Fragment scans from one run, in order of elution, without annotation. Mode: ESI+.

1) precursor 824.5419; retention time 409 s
(824.5431 100%)
(822.6068 1%)
(821.5893 3%)
(820.5899 6%)
(595.3265 3%)
(257.2386 3%)
(256.2356 9%)
(255.2327 10%)
(89.0596 1%)

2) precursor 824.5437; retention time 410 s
(824.5425 100%)
(821.5930 2%)
(820.5922 5%)
(595.3329 3%)
(257.2356 3%)
(256.2353 7%)
(255.2319 8%)

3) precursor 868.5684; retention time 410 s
(868.5699 100%)
(865.6230 2%)
(864.6170 7%)
(639.3562 2%)
(257.2402 3%)
(256.2354 9%)
(255.2319 14%)
(133.0872 2%)

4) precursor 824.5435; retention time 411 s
(824.5426 100%)
(821.5870 3%)
(820.5872 5%)
(595.3315 2%)
(257.2399 3%)
(256.2355 7%)
(255.2319 7%)
(89.0590 1%)

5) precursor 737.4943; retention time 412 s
(737.4926 11%)
(735.4878 100%)

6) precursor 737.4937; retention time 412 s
(737.4934 11%)
(735.4877 100%)

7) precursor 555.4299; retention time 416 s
(555.4304 6%)
(538.4017 5%)
(537.4004 14%)
(256.2357 18%)
(255.2323 100%)
(133.0858 3%)
(89.0591 3%)

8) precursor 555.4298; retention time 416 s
(555.4300 5%)
(538.4037 4%)
(537.3998 13%)
(256.2354 17%)
(255.2322 100%)
(133.0857 2%)
(89.0594 2%)

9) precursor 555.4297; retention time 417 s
(555.4277 7%)
(538.4037 5%)
(537.3998 15%)
(257.2370 2%)
(256.2354 17%)
(255.2319 100%)
(133.0855 3%)
(89.0595 3%)

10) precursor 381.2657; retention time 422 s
(362.2908 17%)
(344.7457 19%)
(322.1824 17%)
(256.2373 100%)
(255.2299 73%)
(237.1410 13%)
(227.1401 17%)
(147.1137 16%)
(126.0514 16%)
(102.0534 12%)

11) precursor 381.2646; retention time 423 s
(381.2646 100%)
(321.2438 24%)
(291.2334 31%)
(270.9135 30%)
(256.2339 42%)
(255.2303 72%)
(237.1480 24%)
(228.2059 38%)
(137.0647 23%)
(107.0839 23%)

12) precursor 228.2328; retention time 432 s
(228.2345 100%)
(186.9573 14%)
(181.1847 9%)
(135.9437 6%)
(119.0612 6%)
(91.9817 6%)

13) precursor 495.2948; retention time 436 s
(495.2944 100%)
(493.3103 20%)
(436.3090 13%)
(435.3094 15%)
(435.2825 14%)
(373.2816 15%)
(349.2844 16%)
(131.0669 13%)
(115.0389 13%)
(89.0591 18%)

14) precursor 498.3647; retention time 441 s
(496.3239 4%)
(495.3344 3%)
(492.3239 4%)
(284.2694 16%)
(283.2636 100%)
(239.2336 5%)
(232.1310 4%)
(177.1112 3%)
(133.0851 7%)
(89.0580 8%)

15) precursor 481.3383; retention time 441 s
(479.3357 4%)
(285.2739 3%)
(284.2646 18%)
(283.2624 100%)
(239.2423 3%)
(177.1129 6%)
(155.0997 4%)
(133.0857 24%)
(89.0589 17%)
(81.0683 3%)

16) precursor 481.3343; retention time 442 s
(479.3312 4%)
(309.1967 3%)
(284.2657 26%)
(283.2628 100%)
(239.2376 4%)
(221.1355 5%)
(177.1120 8%)
(134.0858 3%)
(133.0849 20%)
(89.0594 22%)

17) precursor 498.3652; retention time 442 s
(495.3310 3%)
(492.3308 3%)
(284.2681 13%)
(283.2640 100%)
(239.2365 5%)
(177.1112 3%)
(133.0849 6%)
(123.1192 2%)
(89.0588 8%)
(83.0866 2%)

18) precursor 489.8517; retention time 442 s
(488.2947 12%)
(487.3098 4%)
(285.2700 6%)
(284.2658 15%)
(283.2638 100%)
(239.2361 6%)
(177.1114 9%)
(133.0859 20%)
(89.0583 17%)
(87.0409 3%)

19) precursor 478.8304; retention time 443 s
(285.2697 4%)
(284.2663 20%)
(283.2637 100%)
(281.2476 3%)
(239.2363 4%)
(199.1227 3%)
(177.1135 6%)
(133.0870 5%)
(109.1005 3%)
(89.0598 7%)

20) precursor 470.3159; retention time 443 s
(284.2671 17%)
(283.2638 100%)
(239.2366 6%)
(221.1362 3%)
(210.1166 3%)
(133.0880 11%)
(97.1008 4%)
(95.0869 7%)
(89.0591 11%)
(85.0996 3%)

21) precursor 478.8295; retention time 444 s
(470.3130 3%)
(284.2683 14%)
(283.2630 100%)
(239.2406 4%)
(221.1385 3%)
(199.1729 3%)
(177.1121 4%)
(133.0855 10%)
(89.0587 11%)
(85.1013 5%)

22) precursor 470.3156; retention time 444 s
(470.3152 6%)
(284.2657 27%)
(283.2646 100%)
(239.2408 7%)
(210.1191 6%)
(188.1068 5%)
(177.1086 6%)
(133.0853 9%)
(89.0588 6%)
(83.0881 5%)

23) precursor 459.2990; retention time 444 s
(459.2958 99%)
(457.2887 9%)
(456.2915 7%)
(284.2662 19%)
(283.2642 100%)
(239.2382 5%)
(221.1382 8%)
(177.1124 10%)
(133.0839 24%)
(89.0591 22%)

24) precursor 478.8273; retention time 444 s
(470.3114 8%)
(351.2082 4%)
(284.2650 22%)
(283.2643 100%)
(255.2330 11%)
(239.2333 7%)
(177.1091 5%)
(123.1173 4%)
(89.0583 4%)
(81.0692 4%)

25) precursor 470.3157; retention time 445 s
(470.3215 10%)
(468.2895 5%)
(377.2071 5%)
(284.2677 31%)
(283.2616 100%)
(135.1223 6%)
(133.0874 9%)
(102.0718 5%)
(95.0867 9%)
(89.0609 10%)

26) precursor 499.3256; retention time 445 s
(499.3261 100%)
(497.3026 3%)
(492.3353 4%)
(466.8400 3%)
(284.2647 7%)
(283.2625 33%)
(171.1369 2%)
(166.0884 3%)
(107.0870 4%)
(95.0847 2%)

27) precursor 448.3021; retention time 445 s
(284.2667 13%)
(283.2642 100%)
(255.2299 7%)
(240.2651 8%)
(171.1374 11%)
(136.0767 7%)
(133.0831 9%)
(97.1048 7%)
(89.0581 13%)
(85.0984 8%)

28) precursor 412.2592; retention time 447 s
(412.2581 100%)
(410.4752 13%)
(283.2658 56%)
(262.1342 6%)
(239.2431 15%)
(189.0452 8%)
(161.0751 8%)
(133.0883 6%)
(126.1360 6%)
(89.0593 15%)

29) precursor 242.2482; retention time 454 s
(242.2507 100%)
(219.8710 8%)
(206.8735 10%)
(194.9393 10%)
(113.1310 9%)
(89.9702 9%)
(85.1042 12%)
(84.0845 11%)

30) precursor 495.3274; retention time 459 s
(495.3292 17%)
(478.3832 2%)
(477.3781 18%)
(284.2656 19%)
(283.2636 100%)
(283.2181 3%)

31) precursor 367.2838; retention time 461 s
(367.2801 100%)
(352.3516 8%)
(293.1228 7%)
(271.1310 9%)
(199.1288 12%)
(186.0877 8%)
(175.1377 9%)
(117.0966 10%)
(103.0371 10%)
(80.9450 8%)

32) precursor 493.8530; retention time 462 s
(477.3750 11%)
(284.2676 19%)
(283.2647 100%)
(283.2257 4%)
(188.0988 4%)
(177.1070 4%)
(175.1318 4%)
(133.0837 5%)
(124.0779 4%)
(89.0586 10%)

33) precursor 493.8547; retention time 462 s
(483.3669 5%)
(477.3761 6%)
(373.2093 4%)
(284.2672 23%)
(283.2647 100%)
(221.1344 4%)
(199.1244 6%)
(177.1149 7%)
(133.0839 12%)
(89.0592 10%)

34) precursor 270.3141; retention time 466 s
(270.3170 100%)
(246.8883 5%)
(234.0574 6%)
(95.0820 8%)
(85.1010 5%)
(81.0728 6%)

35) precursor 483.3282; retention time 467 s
(481.3512 100%)
(481.1870 3%)
(313.3073 3%)
(311.3025 3%)
(281.8628 3%)
(265.1590 3%)
(254.1397 3%)
(227.2036 4%)
(223.1852 3%)
(86.9465 3%)

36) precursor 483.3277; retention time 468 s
(483.3292 33%)
(481.3520 100%)
(479.2841 3%)
(392.1166 3%)
(351.1962 3%)
(277.1205 3%)
(251.1520 4%)
(133.0894 5%)
(121.1012 3%)
(110.1024 3%)

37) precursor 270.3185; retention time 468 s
(270.3152 100%)
(251.2400 6%)
(152.1555 4%)
(138.0451 6%)
(85.0655 5%)
(81.0722 7%)

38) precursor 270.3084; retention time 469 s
(169.0986 80%)
(155.9878 100%)

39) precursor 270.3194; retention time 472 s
(270.3162 100%)
(263.2118 3%)
(230.1448 4%)
(228.2384 7%)
(157.0630 5%)
(137.0614 5%)
(95.0852 5%)
(85.1005 5%)

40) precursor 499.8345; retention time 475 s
(497.5172 9%)
(497.3466 100%)
(313.3091 9%)
(312.2967 32%)
(311.2963 94%)
(311.1980 8%)
(177.1108 11%)
(145.0828 9%)
(133.0851 17%)
(89.0607 11%)

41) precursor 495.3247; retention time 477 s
(495.3232 100%)
(312.2978 20%)
(311.2930 69%)
(311.2546 3%)
(267.2688 5%)
(221.1415 3%)
(177.1120 5%)
(133.0853 18%)
(89.0600 13%)
(83.0856 2%)

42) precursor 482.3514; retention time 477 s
(480.8068 5%)
(480.2866 8%)
(464.4046 9%)
(463.3955 12%)
(357.3416 4%)
(312.3015 23%)
(311.2944 100%)
(267.2666 7%)
(133.0855 15%)
(89.0583 17%)

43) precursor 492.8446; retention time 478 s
(490.9280 4%)
(484.3331 6%)
(312.2979 22%)
(311.2944 100%)
(311.1937 3%)
(199.1280 4%)
(144.0781 4%)
(133.0835 11%)
(89.0602 5%)
(85.1020 4%)

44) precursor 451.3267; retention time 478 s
(312.2980 19%)
(311.2946 100%)
(227.2030 7%)
(177.1126 10%)
(133.0846 20%)
(117.0955 3%)
(109.1016 6%)
(89.0582 9%)
(85.1002 4%)
(81.0725 3%)

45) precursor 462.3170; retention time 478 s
(312.2937 22%)
(311.2932 100%)
(283.2683 10%)
(267.2666 23%)
(239.1451 11%)
(221.1421 11%)
(188.2086 9%)
(133.0918 11%)
(97.1023 15%)
(89.0579 9%)

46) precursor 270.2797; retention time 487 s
(270.2813 100%)
(257.9275 4%)
(252.2647 2%)
(252.2351 2%)
(189.0940 3%)
(95.0847 3%)
(93.0690 2%)

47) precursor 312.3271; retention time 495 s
(312.3282 100%)
(310.3215 3%)
(290.8837 3%)
(275.0920 3%)
(270.2766 4%)
(244.2754 4%)
(242.1623 3%)
(163.8244 2%)
(117.0700 2%)
(97.1025 4%)

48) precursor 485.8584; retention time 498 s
(483.3658 100%)
(449.5363 4%)
(440.1661 5%)
(304.2710 4%)
(254.1450 4%)
(243.1392 4%)
(240.2661 4%)
(109.0954 4%)
(89.0550 6%)
(83.0858 4%)

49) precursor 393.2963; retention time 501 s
(393.3008 100%)
(261.1436 7%)
(205.1938 6%)
(177.1107 7%)
(151.0089 11%)
(149.0213 20%)
(109.0989 14%)
(99.1159 9%)
(83.0844 6%)

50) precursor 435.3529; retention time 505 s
(433.3074 24%)
(408.2876 11%)
(261.1175 11%)
(230.0043 9%)
(229.0023 19%)
(214.9855 9%)
(213.0083 14%)
(197.0138 17%)
(116.9952 23%)
(98.9845 100%)

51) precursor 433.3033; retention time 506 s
(433.3037 30%)
(431.3821 13%)
(317.0972 17%)
(214.9877 30%)
(197.0141 26%)
(194.9892 20%)
(192.1105 13%)
(191.1077 17%)
(116.9940 18%)
(98.9841 100%)

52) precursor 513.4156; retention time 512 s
(513.4127 100%)
(511.3611 61%)
(510.5667 2%)
(510.4002 4%)
(478.5728 1%)
(348.3357 2%)
(201.0573 1%)
(171.1419 2%)
(115.1122 2%)
(99.0849 1%)

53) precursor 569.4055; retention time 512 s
(569.4059 100%)
(311.3015 4%)
(275.1121 6%)
(233.1703 5%)
(231.1920 4%)
(185.1309 7%)
(173.1528 10%)
(117.0880 6%)
(115.1143 6%)
(87.0415 5%)

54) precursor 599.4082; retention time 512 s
(599.4156 100%)
(597.5244 8%)
(597.4476 7%)
(597.4108 3%)
(596.5115 11%)
(579.4852 8%)
(366.2683 3%)
(227.2010 4%)
(89.0601 8%)
(87.0416 4%)

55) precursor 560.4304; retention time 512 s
(558.4447 31%)
(557.4376 100%)
(557.3648 8%)
(339.3270 8%)
(311.2968 4%)
(246.1826 3%)
(233.1744 3%)
(175.1309 6%)
(144.1014 3%)
(117.0897 6%)

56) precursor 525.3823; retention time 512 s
(523.6110 35%)
(523.3469 7%)
(522.6000 100%)
(491.4524 10%)
(227.2172 8%)
(219.2166 7%)
(219.0184 7%)
(175.1335 7%)
(173.1566 15%)
(105.0792 7%)

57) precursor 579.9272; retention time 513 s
(579.9231 21%)
(559.4823 27%)
(546.0272 21%)
(311.2990 100%)
(233.1737 29%)
(227.2028 20%)
(214.1569 37%)
(173.1570 55%)
(115.1113 31%)
(81.0301 32%)

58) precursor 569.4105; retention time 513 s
(566.4179 46%)
(300.2850 44%)
(289.2343 35%)
(214.1646 35%)
(185.1345 100%)
(175.1307 41%)
(173.1514 78%)
(117.0906 76%)
(115.1105 55%)
(81.0294 44%)

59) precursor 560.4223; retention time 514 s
(558.4401 61%)
(557.4383 100%)
(339.3299 28%)
(311.2968 27%)
(175.1320 35%)
(174.1564 23%)
(173.1528 39%)
(117.0898 80%)
(115.1137 37%)
(86.0610 17%)

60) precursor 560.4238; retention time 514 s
(558.4588 18%)
(557.4406 69%)
(311.2971 16%)
(291.2227 20%)
(233.1760 34%)
(175.1336 43%)
(173.1558 49%)
(117.0908 100%)
(115.1114 57%)
(115.0736 16%)

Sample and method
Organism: Homo sapiens
Instrument: maXis
Preparation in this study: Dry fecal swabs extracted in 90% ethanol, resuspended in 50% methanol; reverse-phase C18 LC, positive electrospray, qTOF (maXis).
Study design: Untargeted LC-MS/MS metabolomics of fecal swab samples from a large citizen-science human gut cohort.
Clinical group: healthy
Material: feces
Extract: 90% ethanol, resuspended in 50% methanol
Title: AmericanGut3K dataset
